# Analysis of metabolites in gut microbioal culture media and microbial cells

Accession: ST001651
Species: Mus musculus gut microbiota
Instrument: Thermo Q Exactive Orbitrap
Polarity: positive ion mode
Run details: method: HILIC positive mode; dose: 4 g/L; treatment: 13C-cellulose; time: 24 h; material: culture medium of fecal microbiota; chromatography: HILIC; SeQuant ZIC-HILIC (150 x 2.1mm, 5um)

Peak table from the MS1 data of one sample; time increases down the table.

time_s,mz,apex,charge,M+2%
127,145.150,2.5e6,-,-
127,119.144,2.3e6,-,-
127,179.156,2.1e6,-,-
127,232.245,2.1e6,-,-
127,438.378,2.0e6,-,-
127,378.297,2.0e6,-,-
127,148.142,1.9e6,-,-
127,181.171,1.8e6,-,-
127,436.341,1.7e6,-,-
127,218.102,1.7e6,-,-
127,384.771,1.6e6,2,-
127,341.245,1.6e6,-,-
127,482.404,1.6e6,-,-
127,322.077,1.6e6,-,-
127,666.497,1.5e6,1,59
127,65.925,1.4e6,-,-
127,214.144,1.4e6,-,-
127,564.196,1.4e6,-,-
127,322.317,1.3e6,-,-
127,344.273,1.3e6,-,-
127,312.247,1.3e6,-,-
127,195.150,1.2e6,-,-
127,424.363,1.2e6,-,-
127,249.252,1.2e6,-,-
127,237.216,1.2e6,-,-
127,347.329,1.1e6,-,-
127,680.479,1.1e6,-,-
127,672.517,1.1e6,-,-
127,283.047,1.1e6,-,-
127,360.287,1.0e6,-,-
127,205.163,1.0e6,-,-
127,298.082,1.0e6,-,-
127,289.237,9.8e5,-,-
127,678.505,9.7e5,-,-
127,390.334,9.6e5,-,-
127,558.536,9.5e5,-,-
127,162.185,9.3e5,-,-
127,670.510,9.3e5,-,-
127,380.337,9.1e5,-,-
127,679.540,9.1e5,-,-
127,675.527,8.9e5,-,-
127,270.245,8.9e5,-,-
127,564.555,8.3e5,-,-
127,462.368,8.1e5,-,-
127,466.352,7.7e5,-,-
128,225.189,5.2e6,-,-
128,355.262,4.9e6,-,-
128,347.292,3.9e6,-,-
128,350.320,3.7e6,-,-
128,376.223,3.4e6,1,-
128,664.489,3.3e6,1,-
128,447.282,3.1e6,-,-
128,350.349,2.5e6,-,-
128,362.302,2.1e6,-,-
128,176.164,1.9e6,-,-
128,241.184,1.9e6,-,-
128,250.219,1.8e6,-,-
128,163.161,1.7e6,-,-
128,370.233,1.6e6,-,-
128,344.292,1.4e6,-,-
128,758.220,1.3e6,1,-
128,113.097,1.3e6,-,-
128,500.379,1.3e6,-,-
128,590.300,1.3e6,-,-
128,323.235,1.2e6,-,-
128,421.317,1.2e6,-,-
128,319.165,1.1e6,-,-
128,333.182,1.0e6,-,-
128,254.251,1.0e6,-,-
128,180.132,9.8e5,-,-
128,562.549,8.7e5,-,-
128,392.349,8.5e5,-,-
128,299.244,8.4e5,-,-
128,149.182,7.5e5,-,-
130,376.259,4.2e6,-,-
130,348.305,3.7e6,-,-
130,365.182,3.6e6,-,-
130,164.137,3.2e6,-,-
130,542.513,2.4e6,1,-
130,363.315,2.1e6,-,-
130,524.343,2.0e6,-,-
130,298.059,1.7e6,-,-
130,442.336,1.6e6,-,-
130,346.289,1.3e6,-,-
130,224.063,1.3e6,-,-
130,225.060,1.2e6,-,-
130,224.185,1.2e6,-,-
130,394.366,1.1e6,-,-
130,272.261,1.1e6,-,-
130,324.191,1.1e6,-,-
130,415.211,1.1e6,-,-
130,221.158,1.1e6,-,-
130,315.195,1.1e6,-,-
130,267.171,9.4e5,-,-
130,275.250,6.0e5,-,-
131,154.086,4.8e6,-,-
131,166.086,3.6e6,-,-
131,375.289,2.7e6,1,-
131,387.192,2.7e6,-,-
131,156.138,2.2e6,-,-
131,384.295,2.1e6,-,-
131,414.306,1.9e6,-,-
131,238.135,1.8e6,-,-
131,356.217,1.7e6,-,-
131,126.091,1.6e6,-,-
131,458.332,1.6e6,-,-
131,491.286,1.6e6,-,-
131,342.239,1.5e6,-,-
131,226.180,1.4e6,-,-
131,316.016,1.2e6,-,-
131,266.088,1.2e6,-,-
131,407.278,1.2e6,-,-
131,273.180,1.1e6,-,-
131,384.350,1.1e6,-,-
131,244.191,1.0e6,-,-
131,277.266,1.0e6,-,-
131,335.196,1.0e6,-,-
131,400.254,1.0e6,-,-
131,394.352,9.9e5,-,-
131,236.176,8.7e5,-,-
131,145.101,8.0e5,-,-
131,315.092,7.3e5,-,-
131,149.132,6.7e5,-,-
132,439.291,4.3e6,1,-
132,570.544,4.2e6,1,-
132,445.367,3.6e6,-,-
132,243.183,3.3e6,-,-
132,446.374,3.0e6,1,-
132,284.044,3.0e6,-,-
132,301.259,2.8e6,-,-
132,345.054,2.6e6,-,-
132,510.328,2.2e6,-,-
132,370.279,2.1e6,-,-
132,265.201,2.1e6,-,-
132,326.253,2.1e6,-,-
132,444.316,2.1e6,-,-
132,491.231,1.7e6,-,-
132,785.591,1.7e6,-,-
132,361.271,1.7e6,-,-
132,285.144,1.7e6,-,-
132,191.179,1.6e6,-,-
132,340.269,1.6e6,-,-
132,427.356,1.6e6,-,-
132,245.186,1.5e6,-,-
132,308.279,1.5e6,-,-
132,190.090,1.5e6,-,-
132,363.287,1.4e6,-,-
132,206.157,1.4e6,-,-
132,488.342,1.4e6,-,-
132,356.228,1.3e6,-,-
132,291.253,1.2e6,-,-
132,184.133,1.1e6,-,-
132,118.065,1.1e6,-,-
132,133.123,1.1e6,-,-
132,279.217,1.0e6,-,-
132,485.357,9.9e5,-,-
132,558.339,9.6e5,-,-
132,269.174,9.0e5,-,-
132,135.117,9.0e5,-,-
132,291.195,8.8e5,-,-
132,473.221,8.4e5,-,-
132,222.170,7.4e5,-,-
134,295.211,5.2e6,-,-
134,282.181,4.9e6,-,-
134,356.264,4.7e6,-,-
134,386.274,4.4e6,-,-
134,222.112,4.3e6,-,-
134,120.081,4.0e6,-,-
134,267.122,3.9e6,-,-
134,310.118,3.7e6,-,-
134,289.296,3.5e6,-,-
134,105.070,3.3e6,-,-
134,309.227,3.2e6,1,-
134,400.290,3.0e6,-,-
134,121.065,2.8e6,-,-
134,231.112,2.6e6,-,-
134,430.301,2.6e6,-,-
134,312.238,2.4e6,-,-
134,283.117,2.4e6,-,-
134,220.100,2.0e6,-,-
134,152.071,1.9e6,-,-
134,123.117,1.9e6,-,-
134,288.253,1.8e6,-,-
134,200.128,1.8e6,-,-
134,119.049,1.8e6,-,-
134,121.101,1.8e6,-,-
134,431.351,1.7e6,-,-
134,266.214,1.7e6,-,-
134,282.209,1.6e6,-,-
134,365.303,1.6e6,-,-
134,424.305,1.6e6,-,-
134,403.175,1.5e6,-,-
134,151.075,1.5e6,-,-
134,339.238,1.5e6,-,-
134,182.118,1.4e6,-,-
134,425.239,1.4e6,-,-
134,247.227,1.3e6,-,-
134,253.179,1.2e6,-,-
134,474.326,1.2e6,-,-
134,284.225,1.2e6,-,-
134,167.107,1.2e6,-,-
134,195.138,1.2e6,-,-
134,319.334,1.0e6,-,-
134,119.086,9.7e5,-,-
134,181.122,9.6e5,-,-
134,155.107,9.6e5,-,-
134,149.096,9.3e5,-,-
134,342.202,9.2e5,-,-
134,127.112,9.0e5,-,-
134,402.361,8.9e5,-,-
134,213.148,8.8e5,-,-
134,296.197,8.8e5,-,-
134,251.164,8.3e5,-,-
134,150.058,8.0e5,-,-
134,116.089,7.3e5,-,-
134,413.377,7.3e5,-,-
134,400.345,7.2e5,-,-
134,235.200,7.1e5,-,-
134,131.107,7.0e5,-,-
134,207.138,6.4e5,-,-
135,342.248,5.3e6,-,-
135,273.301,4.0e6,-,-
135,263.196,3.6e6,-,-
135,222.058,3.4e6,-,-
135,372.259,3.3e6,-,-
135,223.173,2.9e6,-,-
135,354.202,2.7e6,-,-
135,298.222,2.7e6,-,-
135,325.222,2.6e6,-,-
135,252.072,2.6e6,-,-
135,109.102,2.5e6,-,-
135,123.081,2.4e6,-,-
135,211.133,2.3e6,-,-
135,380.313,2.1e6,-,-
135,222.197,2.1e6,-,-
135,473.275,2.1e6,-,-
135,385.244,2.0e6,-,-
135,319.190,2.0e6,-,-
135,607.380,2.0e6,-,-
135,322.176,1.8e6,-,-
135,271.165,1.7e6,-,-
135,224.213,1.7e6,-,-
135,496.276,1.6e6,-,-
135,639.279,1.6e6,-,-
135,272.298,1.6e6,-,-
135,576.349,1.6e6,-,-
135,206.202,1.6e6,-,-
135,125.096,1.4e6,-,-
135,170.117,1.3e6,-,-
135,209.154,1.2e6,-,-
135,578.317,1.2e6,-,-
135,146.063,1.2e6,-,-
135,153.091,1.1e6,-,-
135,162.121,1.0e6,-,-
135,143.107,9.8e5,-,-
135,325.186,9.1e5,-,-
135,220.181,8.3e5,-,-
135,248.204,7.7e5,-,-
137,328.233,3.6e6,-,-
137,635.338,2.7e6,-,-
137,358.176,2.3e6,-,-
137,302.196,2.2e6,-,-
137,311.206,1.8e6,-,-
137,328.186,1.7e6,-,-
137,304.132,1.7e6,-,-
137,142.123,1.6e6,-,-
137,142.026,1.5e6,-,-
137,240.208,1.5e6,-,-
137,239.168,1.3e6,-,-
137,238.192,1.1e6,-,-
137,183.101,1.0e6,-,-
137,265.154,6.6e5,-,-
138,286.176,5.3e6,-,-
138,360.191,5.1e6,-,-
138,326.207,4.9e6,-,-
138,253.165,4.8e6,-,-
138,267.180,4.6e6,-,-
138,550.261,4.5e6,-,-
138,213.123,4.3e6,-,-
138,571.271,4.0e6,1,-
138,369.200,3.9e6,2,-
138,343.197,3.8e6,-,-
138,425.742,3.8e6,-,-
138,449.206,3.8e6,-,-
138,397.219,3.5e6,-,-
138,720.365,3.3e6,-,-
138,288.137,3.0e6,-,-
138,291.147,3.0e6,-,-
138,314.171,3.0e6,-,-
138,257.149,2.6e6,-,-
138,440.250,2.5e6,-,-
138,500.234,2.3e6,-,-
138,578.281,2.3e6,-,-
138,265.238,2.1e6,-,-
138,300.201,2.1e6,-,-
138,284.206,2.0e6,-,-
138,288.191,1.9e6,-,-
138,283.249,1.9e6,-,-
138,475.221,1.8e6,-,-
138,444.244,1.8e6,-,-
138,312.191,1.7e6,-,-
138,210.112,1.7e6,-,-
138,604.296,1.6e6,-,-
138,320.181,1.6e6,-,-
138,514.286,1.5e6,-,-
138,257.179,1.5e6,-,-
138,589.282,1.5e6,-,-
138,290.144,1.4e6,-,-
138,239.139,1.4e6,-,-
138,357.212,1.4e6,-,-
138,411.259,1.3e6,-,-
138,259.165,1.3e6,-,-
138,302.116,1.3e6,-,-
138,378.202,1.2e6,-,-
138,310.212,1.1e6,-,-
138,358.196,1.1e6,-,-
138,274.113,1.1e6,-,-
138,383.192,1.0e6,-,-
138,427.255,1.0e6,-,-
138,665.311,9.8e5,-,-
138,215.085,9.7e5,-,-
138,287.985,9.2e5,-,-
138,568.308,9.1e5,-,-
138,147.102,8.6e5,-,-
138,288.154,8.4e5,-,-
138,198.112,8.1e5,-,-
138,193.143,7.8e5,-,-
138,311.171,7.7e5,-,-
138,330.202,7.6e5,-,-
138,268.165,7.3e5,-,-
140,329.181,5.0e6,-,-
140,260.052,4.6e6,-,-
140,209.138,3.8e6,-,-
140,183.113,3.8e6,-,-
140,128.107,3.7e6,-,-
140,219.134,3.7e6,-,-
140,239.149,3.6e6,-,-
140,233.149,3.4e6,-,-
140,195.123,3.0e6,-,-
140,204.123,2.8e6,-,-
140,208.097,2.7e6,-,-
140,272.106,2.6e6,-,-
140,272.160,2.6e6,-,-
140,441.234,2.6e6,-,-
140,196.097,2.5e6,-,-
140,217.154,2.4e6,-,-
140,243.134,2.4e6,-,-
140,203.139,2.4e6,-,-
140,344.181,2.3e6,-,-
140,274.122,2.2e6,-,-
140,189.123,2.2e6,-,-
140,292.024,2.1e6,-,-
140,254.150,2.0e6,-,-
140,256.013,2.0e6,-,-
140,279.133,1.9e6,-,-
140,183.076,1.8e6,-,-
140,218.139,1.8e6,-,-
140,269.161,1.8e6,-,-
140,176.119,1.6e6,-,-
140,156.102,1.6e6,-,-
140,131.118,1.6e6,-,-
140,176.074,1.5e6,-,-
140,300.155,1.5e6,-,-
140,245.149,1.5e6,-,-
140,360.212,1.4e6,-,-
140,179.128,1.4e6,-,-
140,255.134,1.3e6,-,-
140,186.112,1.2e6,-,-
140,224.041,1.2e6,-,-
140,217.118,1.2e6,-,-
140,253.118,1.2e6,-,-
140,292.131,1.2e6,-,-
140,238.107,1.2e6,-,-
140,286.139,1.1e6,-,-
140,258.019,1.1e6,-,-
140,267.145,1.1e6,-,-
140,330.165,1.1e6,-,-
140,120.039,1.1e6,-,-
140,323.996,1.0e6,-,-
140,174.058,1.0e6,-,-
140,231.134,9.9e5,-,-
140,251.114,9.5e5,-,-
140,158.118,8.7e5,-,-
140,288.101,7.8e5,-,-
141,220.118,5.4e6,-,-
141,227.102,5.1e6,-,-
141,173.128,4.1e6,-,-
141,162.058,2.9e6,-,-
141,305.116,2.9e6,-,-
141,615.279,2.8e6,1,-
141,160.097,2.1e6,-,-
141,273.090,2.0e6,-,-
141,172.097,1.8e6,-,-
141,346.187,1.7e6,-,-
141,193.135,1.5e6,-,-
141,246.145,1.5e6,-,-
141,186.076,1.4e6,-,-
141,175.108,1.3e6,-,-
141,217.064,1.3e6,-,-
141,241.118,1.1e6,-,-
